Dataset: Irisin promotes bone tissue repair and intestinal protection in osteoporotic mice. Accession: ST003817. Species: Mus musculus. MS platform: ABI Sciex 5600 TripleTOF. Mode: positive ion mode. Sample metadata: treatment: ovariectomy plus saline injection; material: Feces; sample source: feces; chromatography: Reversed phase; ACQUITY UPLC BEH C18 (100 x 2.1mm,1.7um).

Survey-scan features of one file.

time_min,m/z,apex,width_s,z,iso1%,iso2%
1.52,456.208,3.7e6,13,-,-,-
1.52,132.108,3.6e6,11,-,-,-
1.52,257.114,2.5e6,12,-,-,-
1.52,176.128,1.8e6,7,-,-,-
1.52,284.172,1.5e6,8,-,-,-
1.52,135.092,1.4e6,8,-,-,-
1.52,160.108,1.4e6,7,-,-,-
1.52,196.061,1.2e6,8,-,-,-
1.52,237.087,1.2e6,13,-,-,-
1.52,187.156,8.8e5,3,-,-,-
1.52,88.040,8.7e5,31,-,-,-
1.54,128.071,5.3e6,8,-,-,-
1.54,89.060,2.8e6,54,-,-,-
1.54,277.094,1.3e6,7,-,-,-
1.54,271.130,1.3e6,33,-,-,-
1.54,410.168,1.0e6,7,-,-,-
1.54,178.050,9.6e5,50,-,-,-
1.55,216.087,1.6e6,11,-,-,-
1.55,129.128,8.7e5,54,-,-,-
1.56,100.084,6.5e6,67,-,-,-
1.57,253.094,1.4e6,9,-,-,-
1.58,189.124,5.8e6,12,1,11,-
1.58,141.959,5.7e6,35,-,-,-
1.58,181.134,4.6e6,11,1,11,-
1.58,200.129,1.2e6,14,-,-,-
1.58,296.117,1.2e6,10,-,-,-
1.58,138.043,1.0e6,7,-,-,-
1.58,129.091,9.6e5,193,-,-,-
1.59,184.061,7.1e6,6,1,8,-
1.59,203.082,1.6e6,6,-,-,-
1.59,239.115,1.5e6,5,-,-,-
1.59,211.145,1.3e6,12,-,-,-
1.59,120.024,1.1e6,37,-,-,-
1.59,254.067,1.0e6,7,-,-,-
1.59,332.182,9.1e5,8,-,-,-
1.59,494.211,8.7e5,5,-,-,-
1.59,203.056,8.7e5,8,-,-,-
1.60,198.095,5.0e6,8,-,-,-
1.60,221.093,4.0e6,7,1,12,-
1.60,155.082,3.4e6,8,-,-,-
1.60,253.083,3.2e6,6,-,-,-
1.60,186.186,1.8e6,7,-,-,-
1.60,161.071,1.2e6,5,-,-,-
1.61,113.964,7.7e6,41,-,-,-
1.61,159.969,9.7e5,27,-,-,-
1.63,140.034,6.0e6,8,-,-,-
1.63,182.986,3.6e6,76,-,-,-
1.63,125.987,3.5e6,46,-,-,-
1.63,122.020,1.1e6,35,-,-,-
1.63,284.161,1.1e6,14,-,-,-
1.63,197.093,9.0e5,23,-,-,-
1.64,345.203,3.3e6,9,-,-,-
1.64,158.962,3.0e6,32,-,-,-
1.64,213.135,2.5e6,6,-,-,-
1.64,145.035,2.4e6,140,-,-,-
1.64,254.162,1.6e6,6,-,-,-
1.64,206.103,1.4e6,8,-,-,-
1.64,130.967,1.4e6,20,-,-,-
1.64,226.119,1.3e6,16,-,-,-
1.64,91.028,9.6e5,75,-,-,-
1.65,434.190,8.4e6,6,1,18,-
1.65,150.055,5.5e6,5,-,-,-
1.65,181.098,5.2e6,8,1,9,-
1.65,160.134,3.5e6,8,-,-,-
1.65,182.068,2.9e6,15,-,-,-
1.65,158.118,2.4e6,17,-,-,-
1.65,279.135,1.9e6,9,-,-,-
1.65,217.192,1.2e6,6,-,-,-
1.65,254.151,1.1e6,8,-,-,-
1.66,167.082,2.1e6,6,-,-,-
1.68,269.114,2.4e6,7,-,-,-
1.68,225.160,1.6e6,7,-,-,-
1.68,265.818,1.4e6,3,3,69,-
1.68,328.188,1.3e6,8,-,-,-
1.70,190.144,8.2e6,5,1,9,-
1.70,275.125,6.3e6,6,1,13,-
1.70,194.118,3.4e6,28,-,-,-
1.70,423.199,1.5e6,12,-,-,-
1.70,169.061,1.5e6,14,-,-,-
1.70,240.124,1.0e6,8,-,-,-
1.70,155.071,9.9e5,8,-,-,-
1.71,224.079,1.9e6,5,-,-,-
1.71,212.092,1.7e6,8,-,-,-
1.71,150.092,1.3e6,6,-,-,-
1.71,156.029,1.2e6,8,-,-,-
1.71,228.087,1.1e6,16,-,-,-
1.71,280.176,9.4e5,10,-,-,-
1.71,264.135,8.7e5,3,-,-,-
1.72,239.103,4.8e6,7,1,12,-
1.72,183.113,2.2e6,10,-,-,-
1.72,194.104,1.6e6,4,-,-,-
1.72,745.308,1.3e6,4,2,68,-
1.73,315.193,7.7e6,7,1,14,-
1.73,137.108,4.8e6,7,-,-,-
1.73,164.094,1.7e6,4,-,-,-
1.73,251.140,1.5e6,23,-,-,-
1.73,280.203,1.5e6,6,-,-,-
1.73,156.108,1.4e6,4,-,-,-
1.73,346.198,9.2e5,6,-,-,-
1.74,253.119,3.7e6,7,-,-,-
1.74,188.140,8.6e5,9,-,-,-
1.75,201.148,3.4e6,5,2,19,-
1.75,141.066,2.8e6,5,-,-,-
1.75,197.129,2.1e6,6,-,-,-
1.75,283.088,1.9e6,4,-,-,-
1.75,215.103,1.7e6,11,-,-,-
1.75,245.187,1.1e6,6,-,-,-
1.75,664.281,1.0e6,6,2,56,-
1.75,299.643,8.9e5,3,-,-,-
1.76,182.093,3.5e6,6,-,-,-
1.76,283.130,2.7e6,8,-,-,-
1.76,113.060,1.1e6,116,-,-,-
1.76,266.187,1.0e6,6,-,-,-
1.76,259.177,9.9e5,8,-,-,-
1.76,165.103,8.9e5,9,-,-,-
1.76,179.118,8.6e5,9,-,-,-
1.78,187.145,8.7e6,4,2,16,-
1.78,239.140,6.5e6,6,1,11,-
1.78,214.119,3.8e6,8,-,-,-
1.78,122.097,1.6e6,6,-,-,-
1.78,245.150,1.5e6,14,-,-,-
1.78,238.094,1.4e6,5,-,-,-
1.78,296.125,1.4e6,9,-,-,-
1.78,256.177,1.3e6,6,-,-,-
1.78,179.129,1.2e6,6,-,-,-
1.78,183.611,1.1e6,6,-,-,-
1.78,234.134,1.1e6,12,-,-,-
1.78,339.156,9.8e5,21,-,-,-
1.78,356.146,9.1e5,6,-,-,-
1.79,196.097,3.5e6,6,-,-,-
1.79,172.097,1.9e6,10,-,-,-
1.79,142.123,1.9e6,12,-,-,-
1.79,210.077,1.4e6,10,-,-,-
1.79,272.167,1.3e6,4,-,-,-
1.79,198.124,9.1e5,8,-,-,-
1.80,145.050,8.4e6,8,1,6,-
1.80,267.135,2.6e6,7,-,-,-
1.80,309.145,1.1e6,23,-,-,-
1.80,282.120,1.1e6,5,-,-,-
1.80,282.182,9.4e5,9,-,-,-
1.80,83.086,8.8e5,54,-,-,-
1.81,144.048,5.5e6,4,-,-,-
1.81,128.107,1.5e6,22,-,-,-
1.82,247.130,8.1e6,5,1,9,-
1.82,177.103,5.3e6,5,-,-,-
1.82,316.151,3.0e6,8,1,17,-
1.82,263.097,2.8e6,4,-,-,-
1.82,151.123,2.8e6,8,-,-,-
1.82,237.158,2.2e6,6,-,-,-
1.82,273.145,1.5e6,21,-,-,-
1.82,193.132,1.3e6,9,-,-,-
1.82,257.133,1.3e6,6,-,-,-
1.82,259.166,1.2e6,12,-,-,-
1.82,300.193,9.4e5,7,-,-,-
1.82,272.179,8.5e5,4,-,-,-
1.83,87.045,5.4e6,8,-,-,-
1.83,257.150,4.5e6,9,1,14,-
1.83,377.193,3.7e6,14,1,18,-
1.83,310.177,1.6e6,21,-,-,-
1.83,348.177,1.1e6,11,-,-,-
1.83,281.114,1.0e6,9,-,-,-
1.83,113.024,8.6e5,52,-,-,-
1.84,199.145,9.0e6,9,1,9,-
1.84,280.213,8.1e6,5,1,14,-
1.84,199.108,6.7e6,7,1,8,-
1.84,173.129,4.7e6,6,-,-,-
1.84,231.146,3.5e6,5,-,-,-
1.84,379.209,2.9e6,7,-,-,-
1.84,266.126,2.5e6,4,-,-,-
1.84,99.045,2.5e6,42,-,-,-
1.84,173.165,1.6e6,4,-,-,-
1.84,288.193,1.6e6,9,-,-,-
1.84,253.101,1.4e6,6,-,-,-
1.84,340.151,1.1e6,9,-,-,-
1.84,370.162,9.5e5,7,-,-,-
1.86,243.656,4.7e6,5,2,15,-
1.86,190.144,4.4e6,5,-,-,-
1.86,279.102,2.6e6,6,-,-,-
1.86,210.113,2.4e6,12,-,-,-
1.86,254.103,2.0e6,7,-,-,-
1.86,243.098,1.6e6,8,-,-,-
1.86,117.055,1.6e6,5,-,-,-
1.86,334.198,1.5e6,6,-,-,-
1.86,138.092,9.7e5,3,-,-,-
1.86,229.659,9.1e5,6,-,-,-
1.87,162.055,4.6e6,5,-,-,-
1.87,224.056,1.6e6,5,-,-,-
1.88,243.135,3.3e6,14,-,-,-
1.88,272.161,1.9e6,14,-,-,-
1.88,139.076,1.9e6,6,-,-,-
1.88,302.172,1.4e6,15,-,-,-
1.88,258.218,1.1e6,6,-,-,-
1.88,215.655,1.1e6,8,-,-,-
1.88,479.188,1.0e6,5,-,-,-
1.88,208.647,9.7e5,7,-,-,-
1.89,262.129,4.5e6,7,-,-,-
1.89,250.166,3.4e6,12,-,-,-
1.89,169.097,2.2e6,3,-,-,-
1.89,225.160,2.1e6,8,-,-,-
1.89,275.197,2.0e6,6,-,-,-
1.89,490.193,1.8e6,5,-,-,-
1.89,213.088,1.7e6,19,-,-,-
1.89,253.155,1.6e6,14,-,-,-
1.89,316.187,1.5e6,8,-,-,-
1.89,276.108,1.5e6,5,-,-,-
1.89,237.099,1.5e6,5,-,-,-
1.89,269.150,1.4e6,12,-,-,-
1.89,220.137,1.2e6,10,-,-,-
1.89,344.182,1.2e6,7,-,-,-
1.89,285.181,1.1e6,12,-,-,-
1.89,259.112,1.0e6,3,-,-,-
1.89,324.193,1.0e6,15,-,-,-
1.89,244.658,1.0e6,11,-,-,-
1.89,362.193,1.0e6,7,-,-,-
1.89,299.197,8.8e5,9,-,-,-
1.89,316.224,8.7e5,3,-,-,-
1.89,312.193,8.5e5,19,-,-,-
1.90,260.150,8.0e6,10,1,11,-
1.90,91.055,3.8e6,7,-,-,-
1.90,318.167,1.9e6,14,-,-,-
1.90,303.200,1.4e6,3,-,-,-
1.90,238.119,1.4e6,6,-,-,-
1.90,209.092,1.3e6,9,-,-,-
1.90,255.146,1.3e6,10,-,-,-
1.90,148.112,1.3e6,8,-,-,-
1.90,279.171,1.2e6,5,-,-,-
1.90,238.144,1.2e6,9,-,-,-
1.90,324.156,1.1e6,6,-,-,-
1.90,297.182,8.7e5,7,-,-,-
1.90,245.096,8.6e5,5,-,-,-
1.91,149.060,7.9e6,5,1,9,-
1.91,107.050,6.0e6,5,-,-,-
1.91,167.084,4.2e6,5,-,-,-
1.91,318.203,4.0e6,5,-,-,-
1.91,231.134,3.4e6,6,-,-,-
1.91,118.065,3.0e6,7,-,-,-
1.91,267.098,2.1e6,5,-,-,-
1.91,237.650,1.9e6,5,-,-,-
1.91,77.039,1.9e6,6,-,-,-
1.91,282.193,1.7e6,4,-,-,-
1.91,93.070,1.6e6,7,-,-,-
1.91,121.078,1.5e6,5,-,-,-
1.91,360.202,1.1e6,6,-,-,-
1.92,232.118,5.0e6,7,-,-,-
1.92,200.092,4.6e6,6,-,-,-
1.92,246.145,4.0e6,8,-,-,-
1.92,295.130,3.0e6,6,-,-,-
1.92,311.124,2.2e6,6,-,-,-
1.92,364.187,2.1e6,5,-,-,-
1.92,379.187,1.8e6,5,-,-,-
1.92,363.142,1.8e6,4,-,-,-
1.92,256.118,1.6e6,7,-,-,-
1.92,441.187,1.6e6,9,-,-,-
1.92,293.117,1.5e6,6,-,-,-
1.92,182.597,1.5e6,4,-,-,-
1.92,322.130,1.2e6,3,-,-,-
1.92,329.208,1.2e6,7,-,-,-
1.92,365.193,1.1e6,14,-,-,-
1.92,404.229,1.1e6,5,-,-,-
1.92,346.198,1.1e6,10,-,-,-
1.92,271.177,8.7e5,8,-,-,-
1.93,255.171,5.1e6,7,-,-,-
1.93,255.134,3.9e6,7,-,-,-
1.93,294.182,3.9e6,7,-,-,-
1.93,168.029,3.1e6,11,-,-,-
1.93,195.150,2.5e6,7,-,-,-
1.93,213.135,1.6e6,5,-,-,-
1.93,274.177,1.6e6,9,-,-,-
1.93,272.125,1.2e6,6,-,-,-
1.95,249.127,1.8e6,5,-,-,-
1.95,259.130,1.5e6,8,-,-,-
1.95,304.187,1.1e6,11,-,-,-
1.95,349.198,9.5e5,7,-,-,-
1.95,254.139,8.8e5,7,-,-,-
1.95,188.038,8.5e5,5,-,-,-
1.96,220.155,2.3e6,8,-,-,-
1.96,227.127,2.2e6,9,-,-,-
1.96,328.224,1.7e6,7,-,-,-
1.96,337.162,1.3e6,5,-,-,-
1.97,214.108,6.3e6,8,1,12,-
1.97,228.051,5.3e6,6,-,-,-
1.97,227.103,3.5e6,14,-,-,-
1.97,349.177,3.3e6,5,-,-,-
1.97,125.071,3.2e6,6,-,-,-
1.97,297.145,1.7e6,10,-,-,-
1.97,224.092,1.7e6,12,-,-,-
1.97,221.093,1.6e6,8,-,-,-
1.97,332.182,1.2e6,10,-,-,-
1.97,360.214,1.1e6,9,-,-,-
1.97,204.137,1.0e6,10,-,-,-
1.98,203.055,4.4e6,6,-,-,-
1.98,281.150,4.3e6,6,1,17,-
1.98,143.118,2.5e6,10,-,-,-
1.98,159.149,2.5e6,5,-,-,-
1.98,485.360,2.4e6,4,1,29,-
1.98,160.097,1.9e6,6,-,-,-
1.98,151.087,1.7e6,6,-,-,-
1.98,208.134,1.5e6,12,-,-,-
1.98,343.198,1.5e6,6,-,-,-
1.98,277.192,1.0e6,4,-,-,-
1.98,242.151,9.3e5,23,-,-,-
1.99,247.112,4.6e6,6,1,18,-
1.99,280.119,3.0e6,6,-,-,-
1.99,202.108,2.9e6,6,-,-,-
1.99,87.081,2.6e6,6,-,-,-
1.99,242.187,1.5e6,6,-,-,-
1.99,231.085,1.3e6,6,-,-,-
1.99,184.097,1.2e6,8,-,-,-
1.99,209.103,9.6e5,5,-,-,-
1.99,330.166,9.4e5,12,-,-,-
1.99,185.045,8.7e5,6,-,-,-
2.00,226.108,4.6e6,10,-,-,-
2.00,242.100,3.6e6,4,-,-,-
2.00,150.050,2.7e6,4,-,-,-
2.00,159.055,2.5e6,5,-,-,-
2.00,260.161,2.4e6,14,-,-,-
2.00,177.103,1.6e6,6,-,-,-
2.00,217.105,1.6e6,8,-,-,-
2.00,342.203,1.5e6,5,-,-,-
2.00,273.193,1.5e6,6,-,-,-
2.00,235.143,1.3e6,5,-,-,-
2.00,158.036,1.3e6,5,-,-,-
2.00,284.125,1.2e6,6,-,-,-
2.01,192.139,6.7e6,17,1,14,-
2.01,195.123,3.4e6,12,-,-,-
2.01,324.239,3.2e6,5,-,-,-
2.01,223.108,2.7e6,6,-,-,-
2.01,268.119,1.8e6,10,-,-,-
2.01,269.187,1.7e6,9,-,-,-
2.01,364.224,1.3e6,6,-,-,-
2.01,213.160,1.0e6,12,-,-,-
2.01,170.563,8.6e5,5,-,-,-
2.03,146.060,4.1e6,6,-,-,-
2.03,332.219,2.4e6,6,-,-,-
2.03,337.104,1.8e6,6,-,-,-
2.03,351.177,1.6e6,10,-,-,-
2.03,265.155,1.6e6,10,-,-,-
2.03,206.118,1.4e6,4,-,-,-
2.03,268.137,1.2e6,4,-,-,-
2.03,183.077,1.1e6,15,-,-,-
2.03,289.177,8.9e5,8,-,-,-
2.03,271.166,8.9e5,19,-,-,-
2.04,239.187,1.5e6,5,-,-,-
2.04,347.193,1.0e6,8,-,-,-
2.05,209.129,8.8e6,6,1,12,-
2.05,170.129,1.1e6,6,-,-,-
2.06,267.171,3.9e6,10,1,14,-
2.06,304.166,3.9e6,4,1,17,-
2.06,409.148,1.9e6,8,-,-,-
2.06,218.103,1.4e6,7,-,-,-
2.06,238.108,1.3e6,12,-,-,-
2.06,152.587,1.3e6,5,-,-,-
2.06,186.186,1.2e6,5,-,-,-
2.06,293.186,9.0e5,11,-,-,-
2.06,154.098,8.9e5,6,-,-,-
2.06,357.214,8.5e5,30,-,-,-
2.07,155.071,1.8e6,8,-,-,-
2.07,270.193,1.5e6,10,-,-,-
2.07,333.178,1.3e6,4,-,-,-
2.07,161.076,1.1e6,3,-,-,-
2.07,173.081,1.1e6,6,-,-,-
2.07,350.172,1.0e6,8,-,-,-
2.07,214.144,8.5e5,15,-,-,-
2.08,175.123,2.4e6,7,-,-,-
2.08,165.055,1.2e6,7,-,-,-
2.10,140.071,2.8e6,9,-,-,-
2.10,173.165,2.3e6,4,-,-,-
2.10,233.096,2.0e6,5,-,-,-
2.10,215.092,1.3e6,6,-,-,-
2.10,216.087,9.7e5,8,-,-,-
2.11,258.171,5.0e6,4,-,-,-
2.11,208.061,3.1e6,6,-,-,-
2.11,320.182,1.6e6,6,-,-,-
2.11,264.102,1.4e6,7,-,-,-
2.11,151.123,1.4e6,8,-,-,-
2.11,390.178,1.3e6,4,-,-,-
2.11,252.110,1.2e6,6,-,-,-
2.11,256.076,1.0e6,7,-,-,-
2.11,331.187,8.5e5,8,-,-,-
2.12,239.176,3.2e6,8,1,13,-
2.12,274.202,2.1e6,5,-,-,-
2.12,291.156,1.4e6,12,-,-,-
2.12,230.661,1.2e6,6,-,-,-
2.12,276.156,9.9e5,7,-,-,-
2.12,190.050,9.5e5,8,-,-,-
2.13,221.170,6.0e6,4,2,25,-
2.13,180.137,1.9e6,6,-,-,-
2.13,187.145,1.4e6,6,-,-,-
2.13,238.156,1.4e6,5,-,-,-
2.13,180.102,1.4e6,6,-,-,-
2.13,139.087,1.4e6,7,-,-,-
2.13,453.223,1.0e6,4,2,51,-
2.13,250.192,1.0e6,4,-,-,-
2.13,277.177,8.6e5,4,-,-,-
2.13,150.055,8.5e5,6,-,-,-
2.14,346.223,4.0e6,5,1,19,-
2.14,99.532,2.9e6,167,-,-,-
2.14,251.666,2.9e6,6,2,23,-
2.14,158.082,2.7e6,13,-,-,-
2.14,247.130,2.7e6,11,-,-,-
